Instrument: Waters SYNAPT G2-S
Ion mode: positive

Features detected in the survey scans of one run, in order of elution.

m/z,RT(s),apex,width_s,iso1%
689.481,594,4.3e2,30,-
795.613,594,3.9e2,17,-
353.302,595,6.7e2,5,-
149.023,597,2.3e3,7,-
783.575,597,1.5e3,7,-
167.033,597,5.8e2,4,-
409.270,599,3.0e3,7,-
548.423,599,1.3e3,7,64
401.237,599,7.6e2,64,-
539.910,599,7.0e2,6,42
810.757,599,6.2e2,6,-
129.054,599,6.0e2,4,-
495.305,599,5.0e2,11,-
827.705,599,4.6e2,21,-
848.766,599,4.0e2,11,-
826.621,600,4.0e2,21,-
869.692,600,3.8e2,14,-
544.456,601,9.3e2,6,-
732.509,601,8.8e2,19,-
705.505,601,8.7e2,4,53
355.284,601,8.6e2,8,-
796.736,601,6.4e2,32,65
811.582,601,5.4e2,7,72
897.727,601,4.9e2,14,-
827.650,601,4.9e2,8,-
677.473,601,4.9e2,7,53
677.511,601,4.7e2,22,-
803.651,601,4.7e2,11,-
829.667,601,4.6e2,26,-
823.314,601,4.4e2,4,-
794.723,601,4.4e2,9,57
830.677,601,4.2e2,22,-
787.670,601,4.0e2,9,-
717.564,601,4.0e2,12,-
773.656,601,3.8e2,5,-
843.681,602,6.4e2,12,49
719.514,602,6.0e2,7,-
815.710,602,4.3e2,5,-
797.623,602,4.2e2,7,-
829.721,602,4.1e2,29,-
